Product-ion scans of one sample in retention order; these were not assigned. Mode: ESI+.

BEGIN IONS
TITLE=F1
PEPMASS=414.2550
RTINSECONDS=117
70.066 8
116.074 8
130.056 8
143.120 10
147.076 42
213.125 29
214.128 7
227.109 8
244.131 100
245.132 14
END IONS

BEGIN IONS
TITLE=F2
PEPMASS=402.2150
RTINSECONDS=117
70.065 28
72.080 20
84.049 9
86.059 8
116.065 14
139.086 9
142.056 14
148.067 10
159.076 100
163.055 9
171.112 8
176.101 9
181.092 18
183.156 11
185.094 17
187.078 27
188.075 11
196.072 13
197.129 20
199.057 11
200.098 10
201.122 11
213.156 8
215.135 14
217.080 8
225.072 12
230.120 9
235.091 9
239.081 10
258.133 10
281.720 10
284.122 10
317.074 10
324.035 9
335.167 10
373.166 21
END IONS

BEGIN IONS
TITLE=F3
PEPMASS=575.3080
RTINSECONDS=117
101.072 11
120.085 36
121.083 9
129.065 8
157.136 9
188.108 8
195.076 10
198.131 11
199.075 8
201.142 15
212.143 8
214.144 8
216.126 9
217.134 64
226.122 29
235.087 8
239.052 8
244.134 13
245.132 61
246.134 10
258.118 8
278.158 8
286.138 8
313.148 8
314.136 14
315.193 8
317.210 8
323.173 26
331.161 59
332.165 22
341.188 10
347.127 9
403.686 9
428.214 100
429.226 11
471.267 8
END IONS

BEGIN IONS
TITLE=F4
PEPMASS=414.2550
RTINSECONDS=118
70.065 12
86.097 8
116.070 7
130.054 17
143.118 13
147.079 50
171.155 4
213.123 38
214.127 4
227.105 14
244.131 100
245.137 8
END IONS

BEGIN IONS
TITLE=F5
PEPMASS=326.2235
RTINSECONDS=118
70.069 13
84.079 5
86.095 9
116.074 25
141.093 4
146.030 5
148.090 4
167.084 5
167.150 4
172.047 5
183.154 12
190.033 6
211.149 5
212.143 4
213.124 100
214.130 15
215.141 9
217.102 5
236.095 4
237.026 8
240.068 4
267.088 4
298.183 5
306.109 5
END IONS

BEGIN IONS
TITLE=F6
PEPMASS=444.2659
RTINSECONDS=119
85.063 8
86.097 24
139.086 7
147.078 34
159.076 8
165.088 7
169.138 13
173.132 21
174.130 7
184.156 9
185.163 11
187.102 8
192.123 8
197.129 18
203.107 8
213.099 13
215.145 11
222.127 8
227.101 24
228.104 8
229.145 11
230.116 51
231.102 51
232.099 14
241.126 8
243.115 7
244.132 100
245.124 20
256.119 8
263.107 9
283.091 7
323.095 8
325.185 7
326.181 11
356.669 9
358.199 8
END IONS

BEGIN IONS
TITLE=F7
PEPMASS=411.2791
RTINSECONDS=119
70.065 20
72.084 5
84.043 4
116.070 4
130.050 7
143.119 12
147.078 42
148.074 7
171.145 11
213.125 100
214.128 21
215.138 7
227.105 24
244.131 74
245.128 10
END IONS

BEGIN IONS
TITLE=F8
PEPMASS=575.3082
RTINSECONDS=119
98.057 6
110.075 6
115.085 7
120.085 10
121.085 10
134.036 9
185.098 8
185.163 6
187.102 8
195.112 8
198.125 10
199.069 7
216.095 10
217.133 61
218.136 16
226.124 56
228.130 7
234.107 19
244.134 17
245.130 49
246.126 9
247.131 10
263.119 7
314.121 8
315.180 8
316.137 7
323.169 9
331.161 54
332.151 10
342.134 8
348.697 7
358.175 8
360.151 8
376.189 7
428.213 100
429.216 16
END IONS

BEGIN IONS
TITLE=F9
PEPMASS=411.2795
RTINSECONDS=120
116.075 7
171.150 13
213.125 100
214.125 16
244.132 6
END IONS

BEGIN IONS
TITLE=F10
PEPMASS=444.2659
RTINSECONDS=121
72.080 7
84.075 7
86.097 12
110.068 5
129.105 5
130.054 22
140.110 7
147.077 68
148.059 5
153.064 5
158.056 5
167.090 6
169.136 6
173.131 42
174.124 5
183.148 7
185.165 9
190.087 5
198.132 11
199.109 8
199.174 5
205.119 5
212.097 8
213.119 5
215.143 5
216.135 7
227.103 22
230.150 6
231.103 58
232.101 15
244.129 100
245.122 34
247.111 5
284.229 7
326.150 5
416.282 5
END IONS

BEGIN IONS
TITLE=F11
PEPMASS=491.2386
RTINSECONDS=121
84.049 4
120.085 5
147.089 4
171.078 10
176.042 5
181.097 7
182.045 60
183.048 6
199.071 10
217.135 8
221.066 8
229.157 100
230.155 8
235.075 5
243.143 4
244.129 20
245.129 9
246.048 5
263.067 8
296.125 5
341.179 12
342.190 6
392.184 6
427.208 4
END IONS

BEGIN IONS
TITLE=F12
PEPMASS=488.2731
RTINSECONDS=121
70.088 5
101.025 8
120.082 10
129.069 9
130.054 5
136.039 8
141.103 7
147.077 23
151.091 5
153.067 5
154.051 7
164.025 4
168.124 6
171.079 17
181.097 8
182.044 34
183.148 7
196.061 5
196.148 6
199.099 5
217.136 26
222.051 4
227.104 9
229.156 100
230.158 8
233.108 5
240.102 12
241.086 8
244.132 51
245.126 21
261.118 7
341.186 35
342.099 4
342.186 14
364.171 5
END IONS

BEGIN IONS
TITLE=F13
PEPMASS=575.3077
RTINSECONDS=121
70.067 11
98.060 12
120.081 20
178.137 11
185.105 12
187.102 9
208.106 9
210.097 11
213.122 19
216.101 27
217.135 89
218.140 20
226.119 53
227.113 12
230.115 9
233.137 12
234.113 18
243.121 9
244.129 25
245.132 35
278.137 12
297.183 9
303.112 11
315.148 9
323.173 21
331.160 50
332.161 17
339.111 13
342.182 14
346.155 12
367.157 9
373.191 13
409.289 10
428.213 100
429.220 35
538.278 9
END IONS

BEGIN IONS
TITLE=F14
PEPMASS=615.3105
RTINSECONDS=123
70.065 8
129.104 11
150.059 10
222.125 5
229.159 5
240.136 10
247.112 100
248.113 9
351.167 11
358.143 5
369.180 21
END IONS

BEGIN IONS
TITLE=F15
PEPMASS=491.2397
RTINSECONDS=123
70.068 14
84.049 7
98.064 7
120.084 29
121.085 7
129.102 7
138.051 7
147.077 17
148.066 7
154.051 21
171.077 24
182.046 51
183.056 24
184.141 7
200.084 8
211.148 9
213.112 7
215.143 8
217.134 46
218.141 9
221.059 9
229.156 100
230.154 18
241.066 7
244.131 54
245.130 16
246.046 11
246.127 8
251.093 14
261.124 12
263.069 12
283.102 11
334.094 8
341.184 56
342.192 23
344.129 7
END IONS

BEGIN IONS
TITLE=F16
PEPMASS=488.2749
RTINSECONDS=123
70.065 9
86.101 9
98.064 20
99.057 11
120.080 27
121.090 10
125.078 10
147.074 15
148.082 9
182.051 12
185.137 9
197.129 15
209.081 9
213.131 9
217.135 39
227.105 17
229.157 100
243.129 15
244.132 60
245.137 32
246.043 12
246.140 13
251.084 9
256.129 9
259.060 12
261.118 18
283.188 10
284.820 11
292.125 9
294.114 13
298.128 10
341.183 61
342.188 14
385.155 10
399.178 9
442.214 9
END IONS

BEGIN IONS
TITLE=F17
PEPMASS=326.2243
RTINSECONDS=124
70.066 15
86.099 12
98.064 4
116.074 15
172.043 4
183.149 9
185.163 7
213.125 100
214.126 10
END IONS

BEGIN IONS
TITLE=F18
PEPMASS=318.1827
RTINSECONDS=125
70.065 14
81.072 9
84.081 9
86.101 7
87.056 8
103.055 7
120.085 20
125.069 8
132.051 7
134.066 8
147.113 8
153.100 15
156.080 10
158.056 7
173.124 30
182.063 7
186.101 10
198.096 7
199.107 7
203.125 8
209.120 9
216.042 7
217.140 14
226.158 12
227.120 65
228.129 11
244.168 25
245.125 12
253.119 8
255.113 18
256.122 8
283.150 7
300.171 100
301.181 19
302.103 7
310.153 7
END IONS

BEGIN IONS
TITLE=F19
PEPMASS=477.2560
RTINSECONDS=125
72.085 10
86.083 10
113.070 10
116.072 8
123.048 9
124.035 9
151.065 51
152.064 13
157.098 68
168.069 33
173.086 8
181.099 17
183.140 9
185.100 13
186.092 9
187.102 9
189.131 9
201.118 14
203.101 10
214.054 92
215.095 11
217.111 9
224.107 9
229.156 100
230.161 32
237.126 22
249.094 31
251.085 8
252.096 10
267.067 8
340.203 8
344.141 9
355.142 12
360.124 9
377.191 8
378.128 36
END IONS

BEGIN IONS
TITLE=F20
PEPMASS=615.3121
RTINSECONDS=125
101.072 13
147.114 6
150.056 8
175.112 6
185.163 6
195.084 6
212.104 16
213.095 25
215.148 10
229.150 26
230.101 9
230.167 11
241.149 7
242.141 6
244.139 6
247.113 100
248.117 8
249.113 14
250.106 6
258.117 11
293.120 6
325.172 7
337.154 7
339.201 14
340.161 6
341.201 8
342.830 8
350.162 6
352.127 8
368.155 13
369.172 7
386.177 15
387.109 7
466.221 10
467.235 8
537.952 10
END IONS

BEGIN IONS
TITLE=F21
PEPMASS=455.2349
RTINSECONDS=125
70.065 18
118.086 6
122.060 5
129.073 7
131.064 5
148.067 6
167.080 6
169.134 10
181.106 12
183.053 8
191.117 5
199.117 7
209.091 4
211.151 5
215.139 100
216.141 16
225.129 8
226.120 7
227.103 5
229.128 5
230.117 5
241.077 4
243.129 8
244.134 5
245.117 18
246.120 5
262.142 6
263.130 5
281.121 4
283.102 9
283.177 6
292.131 11
340.168 7
341.215 5
451.241 4
END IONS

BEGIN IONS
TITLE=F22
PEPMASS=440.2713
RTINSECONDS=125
70.067 8
116.079 12
118.072 7
126.057 7
147.052 10
167.082 34
171.082 15
181.094 14
183.153 19
184.109 12
185.120 7
195.078 11
196.065 35
211.147 27
212.103 100
213.100 17
215.145 10
218.155 7
227.103 9
229.154 43
230.116 28
258.143 7
264.137 9
272.153 8
283.102 8
286.178 12
310.133 21
311.132 15
315.102 8
325.185 15
326.204 13
327.169 33
328.175 8
328.653 10
366.254 8
423.242 7
END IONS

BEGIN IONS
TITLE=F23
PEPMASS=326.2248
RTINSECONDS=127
70.067 15
86.099 25
98.062 11
116.071 13
183.146 10
185.168 11
208.108 5
211.145 8
213.126 100
214.126 23
215.138 11
229.158 4
276.167 7
END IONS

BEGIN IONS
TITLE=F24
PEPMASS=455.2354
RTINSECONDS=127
70.069 6
167.083 5
169.139 4
183.144 8
195.075 14
197.129 14
210.097 4
213.085 7
215.142 100
216.142 24
241.080 6
245.115 11
END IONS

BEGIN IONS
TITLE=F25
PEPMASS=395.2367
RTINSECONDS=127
86.095 16
98.057 9
110.071 76
137.086 10
138.066 9
155.096 38
156.087 9
162.113 11
169.096 17
181.099 10
182.096 14
183.151 20
195.111 9
199.107 10
211.146 10
217.122 20
218.117 9
219.084 12
226.163 9
229.154 18
233.114 12
235.121 10
245.107 9
246.120 10
248.119 18
249.098 100
250.093 10
265.113 12
266.129 94
294.158 9
314.178 12
319.211 10
339.198 13
340.199 14
346.143 10
363.181 16
END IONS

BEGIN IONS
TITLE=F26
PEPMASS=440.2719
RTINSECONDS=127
71.066 10
86.099 21
102.055 9
116.074 21
125.074 8
136.088 8
147.935 9
151.122 10
165.047 8
167.085 27
177.083 7
183.150 15
184.121 8
195.077 15
196.063 25
211.144 12
212.107 100
213.095 45
214.088 8
226.048 7
229.160 26
230.116 49
231.117 7
239.134 9
244.169 16
255.192 7
275.147 8
300.101 8
301.173 8
309.134 12
310.135 24
326.206 27
327.157 16
328.170 18
345.171 8
375.188 7
END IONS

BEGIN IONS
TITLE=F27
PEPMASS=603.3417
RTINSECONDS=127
147.079 12
169.135 12
197.130 32
233.133 5
244.132 100
245.131 10
261.122 5
360.193 6
407.200 5
457.244 5
504.253 6
END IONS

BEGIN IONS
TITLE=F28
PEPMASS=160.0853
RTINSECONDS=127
77.038 36
90.048 32
91.058 27
92.055 52
105.069 58
115.051 25
116.058 20
117.059 51
118.068 56
129.044 33
130.067 19
131.075 25
132.081 100
133.094 28
140.058 24
142.064 52
145.068 74
END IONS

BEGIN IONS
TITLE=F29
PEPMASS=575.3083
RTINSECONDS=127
70.063 8
87.097 8
101.072 7
120.083 13
136.073 7
155.113 8
157.064 7
201.140 9
202.118 7
215.139 7
216.103 27
217.134 54
226.124 54
227.126 7
229.153 16
234.111 9
241.076 7
244.123 12
245.131 31
246.130 10
254.185 8
279.105 9
314.144 8
315.140 11
323.175 17
328.196 7
331.156 22
332.151 11
338.137 7
342.190 10
358.175 7
410.186 7
428.213 100
429.225 23
470.243 9
573.198 7
END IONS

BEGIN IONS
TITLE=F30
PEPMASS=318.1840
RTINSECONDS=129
70.069 19
84.081 12
86.099 8
97.075 4
102.094 11
110.075 5
120.081 17
125.072 27
130.072 14
147.113 12
151.083 12
153.102 16
158.064 7
163.091 6
174.077 6
176.088 5
177.083 6
181.101 11
199.121 13
200.102 6
203.122 6
214.088 4
215.110 4
217.143 6
227.121 31
228.117 9
244.170 27
245.162 6
253.139 7
254.134 10
255.116 25
257.120 5
283.155 6
284.165 6
300.172 100
301.170 11
END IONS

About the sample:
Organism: Pseudomonas aeruginosa
Instrument: microTOF LC
Study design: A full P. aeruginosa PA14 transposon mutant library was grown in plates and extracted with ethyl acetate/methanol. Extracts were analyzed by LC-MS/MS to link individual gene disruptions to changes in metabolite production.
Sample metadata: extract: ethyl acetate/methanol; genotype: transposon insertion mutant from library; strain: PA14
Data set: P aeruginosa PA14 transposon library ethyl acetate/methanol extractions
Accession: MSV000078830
